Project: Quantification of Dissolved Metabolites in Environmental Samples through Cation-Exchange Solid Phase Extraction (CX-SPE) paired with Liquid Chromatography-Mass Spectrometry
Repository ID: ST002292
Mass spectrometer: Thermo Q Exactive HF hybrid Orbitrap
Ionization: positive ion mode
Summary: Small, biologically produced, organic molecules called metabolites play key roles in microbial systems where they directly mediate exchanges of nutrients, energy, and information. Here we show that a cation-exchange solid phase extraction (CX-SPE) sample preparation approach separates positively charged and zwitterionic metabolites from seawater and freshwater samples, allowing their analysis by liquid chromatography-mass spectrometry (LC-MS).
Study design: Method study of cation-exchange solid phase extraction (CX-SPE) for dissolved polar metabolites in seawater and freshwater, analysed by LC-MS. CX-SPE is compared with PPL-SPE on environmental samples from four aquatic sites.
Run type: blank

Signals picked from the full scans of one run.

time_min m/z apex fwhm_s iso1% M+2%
6.05 100.087 2.0e4 60 - -
6.05 406.056 2.0e4 10 - -
6.05 227.297 1.9e4 37 - -
6.05 163.087 1.7e4 9 - -
6.05 289.248 1.6e4 4 - -
6.05 148.039 1.6e4 18 - -
6.05 277.155 1.6e4 13 - -
6.07 369.101 2.5e4 13 - -
6.07 261.121 2.5e4 51 - -
6.07 302.139 1.9e4 20 - -
6.07 127.050 1.9e4 27 - -
6.07 164.118 1.9e4 69 - -
6.07 91.042 1.8e4 25 - -
6.07 121.076 1.7e4 12 - -
6.07 432.281 1.7e4 9 - -
6.07 216.124 1.6e4 7 - -
6.07 251.985 1.4e4 7 - -
6.09 166.050 3.5e4 27 - -
6.09 222.113 2.9e4 42 - -
6.09 105.034 2.2e4 13 - -
6.09 258.243 2.1e4 45 - -
6.09 439.211 1.9e4 20 - -
6.09 82.049 1.6e4 28 - -
6.10 164.136 1.7e4 9 - -
6.10 153.066 1.4e4 7 - -
6.12 188.032 2.2e4 26 - -
6.13 366.211 2.8e4 78 - -
6.13 288.144 2.5e4 14 - -
6.13 108.081 2.3e4 65 - -
6.13 167.154 2.2e4 7 - -
6.13 185.129 1.9e4 18 - -
6.13 147.092 1.7e4 6 - -
6.13 202.216 1.6e4 4 - -
6.15 140.107 2.3e4 89 - -
6.15 165.139 1.8e4 5 - -
6.16 247.166 2.4e4 133 - -
6.18 131.082 3.3e4 40 - -
6.18 234.185 2.1e4 32 - -
6.18 150.091 2.1e4 69 - -
6.18 84.058 1.9e4 20 - -
6.18 217.089 1.7e4 9 - -
6.20 506.039 2.3e4 35 - -
6.20 280.169 2.3e4 9 - -
6.20 217.107 2.1e4 11 - -
6.20 383.134 1.8e4 9 - -
6.20 277.155 1.8e4 4 - -
6.20 475.143 1.6e4 7 - -
6.21 152.107 1.7e4 13 - -
6.21 85.040 1.5e4 24 - -
6.23 179.118 2.3e4 66 - -
6.23 422.202 1.8e4 13 - -
6.23 370.234 1.7e4 10 - -
6.23 312.040 1.6e4 9 - -
6.23 246.134 1.5e4 19 - -
6.23 416.215 1.5e4 6 - -
6.23 289.248 1.4e4 6 - -
6.23 61.068 1.4e4 11 - -
6.24 178.986 2.3e4 94 - -
6.24 540.535 2.1e4 15 - -
6.24 179.064 2.0e4 30 - -
6.24 385.197 2.0e4 16 - -
6.24 294.134 2.0e4 33 - -
6.24 392.191 1.8e4 12 - -
6.24 111.081 1.7e4 9 - -
6.24 245.095 1.7e4 8 - -
6.24 493.327 1.7e4 8 - -
6.24 536.165 1.3e4 7 - -
6.26 155.082 3.4e4 36 - -
6.26 371.229 2.6e4 62 - -
6.26 158.096 2.4e4 59 - -
6.26 214.180 1.8e4 8 - -
6.27 126.077 3.0e4 9 - -
6.27 156.102 2.4e4 68 - -
6.27 227.183 2.2e4 58 - -
6.27 226.053 2.2e4 48 - -
6.27 194.129 2.1e4 81 - -
6.27 164.093 1.9e4 4 - -
6.27 579.688 1.9e4 17 - -
6.29 225.033 6.4e4 14 - -
6.29 394.189 3.8e4 80 - -
6.29 216.095 2.7e4 214 - -
6.29 158.118 2.2e4 58 - -
6.29 240.142 2.0e4 18 - -
6.29 172.097 1.7e4 7 - -
6.31 171.084 1.9e4 47 - -
6.31 170.129 1.9e4 21 - -
6.31 82.066 1.9e4 19 - -
6.31 181.109 1.5e4 12 - -
6.32 114.055 3.3e4 33 - -
6.32 113.084 1.8e4 12 - -
6.32 108.056 1.8e4 51 - -
6.32 182.190 1.6e4 5 - -
6.32 157.134 1.5e4 8 - -
6.34 65.027 5.2e4 471 - -
6.34 136.076 1.7e4 13 - -
6.34 144.081 1.4e4 7 - -
6.35 67.030 2.1e4 38 - -
6.37 138.055 1.7e4 14 - -
6.38 277.155 1.8e4 11 - -
6.38 189.019 1.7e4 13 - -
6.38 82.049 1.5e4 14 - -
6.40 380.174 7.0e4 227 - -
6.40 95.050 2.1e4 59 - -
6.40 256.264 1.9e4 17 - -
6.42 198.112 2.0e4 49 - -
6.42 152.071 2.0e4 32 - -
6.42 173.071 1.8e4 13 - -
6.42 324.077 1.8e4 13 - -
6.42 209.013 1.8e4 9 - -
6.42 255.207 1.6e4 22 - -
6.42 251.985 1.5e4 8 - -
6.43 336.147 5.9e4 89 - -
6.43 474.144 3.9e4 41 52 -
6.43 505.120 3.1e4 59 - -
6.43 137.082 1.9e4 8 - -
6.43 319.055 1.8e4 22 - -
6.43 717.126 1.7e4 9 - -
6.43 164.093 1.7e4 9 - -
6.45 340.123 3.5e4 18 - -
6.45 452.321 1.8e4 6 - -
6.45 416.215 1.8e4 16 - -
6.45 225.123 1.7e4 12 - -
6.45 297.192 1.6e4 9 - -
6.45 136.971 1.4e4 7 - -
6.46 369.101 2.3e4 21 - -
6.46 181.033 2.1e4 36 - -
6.46 152.107 1.5e4 7 - -
6.46 208.097 1.3e4 7 - -
6.48 126.077 3.0e4 12 - -
6.48 352.047 2.2e4 23 - -
6.48 657.255 1.9e4 10 - -
6.48 163.123 1.7e4 21 - -
6.48 444.168 1.7e4 8 - -
6.48 532.439 1.6e4 23 - -
6.48 230.118 1.6e4 13 - -
6.49 445.667 3.3e4 40 - -
6.49 268.154 2.2e4 143 - -
6.49 273.146 1.8e4 10 - -
6.49 165.139 1.7e4 24 - -
6.51 475.143 2.4e4 13 - -
6.51 421.233 2.2e4 11 - -
6.51 355.102 2.0e4 7 - -
6.51 224.092 1.9e4 11 - -
6.51 61.068 1.8e4 7 - -
6.51 91.042 1.7e4 16 - -
6.51 202.216 1.6e4 18 - -
6.53 224.100 2.8e4 44 - -
6.53 504.124 2.6e4 31 - -
6.53 123.081 2.5e4 115 - -
6.53 410.374 1.8e4 24 - -
6.53 242.285 1.7e4 4 - -
6.53 680.995 1.6e4 8 - -
6.54 447.159 5.3e4 50 - -
6.54 550.709 4.1e4 9 - -
6.54 164.107 2.5e4 80 - -
6.54 216.124 2.3e4 41 - -
6.54 121.076 2.1e4 46 - -
6.54 141.066 2.1e4 8 - -
6.54 185.129 2.1e4 32 - -
6.54 406.189 1.9e4 12 - -
6.54 190.097 1.5e4 25 - -
6.54 102.055 1.5e4 8 - -
6.54 124.112 1.5e4 11 - -
6.54 235.108 1.4e4 4 - -
6.56 167.118 2.5e4 41 - -
6.56 84.045 2.4e4 18 - -
6.56 149.060 1.8e4 17 - -
6.56 579.277 1.4e4 7 - -
6.57 140.071 2.0e4 40 - -
6.57 167.082 2.0e4 9 - -
6.57 227.292 1.8e4 13 - -
6.59 461.139 4.5e4 21 - -
6.59 225.123 2.1e4 22 - -
6.59 161.096 2.1e4 36 - -
6.59 120.056 2.0e4 10 - -
6.59 167.045 1.6e4 19 - -
6.60 210.074 6.2e4 15 - -
6.60 407.050 2.7e4 79 - -
6.60 158.081 2.7e4 253 - -
6.60 88.022 1.6e4 6 - -
6.60 211.107 1.5e4 6 - -
6.60 111.075 1.4e4 11 - -
6.62 170.118 2.9e4 82 - -
6.62 198.149 2.8e4 107 - -
6.62 175.098 2.8e4 121 - -
6.62 421.233 1.9e4 9 - -
6.62 352.259 1.8e4 9 - -
6.62 540.535 1.7e4 20 - -
6.62 89.060 1.7e4 9 - -
6.62 512.504 1.7e4 18 - -
6.62 111.081 1.5e4 8 - -
6.64 556.660 3.9e4 21 - -
6.64 217.107 2.5e4 31 - -
6.64 430.020 1.8e4 6 - -
6.65 411.260 3.4e4 120 - -
6.65 245.113 2.8e4 76 - -
6.65 209.128 1.9e4 38 - -
6.65 397.398 1.9e4 42 - -
6.65 216.066 1.8e4 18 - -
6.65 101.108 1.8e4 16 - -
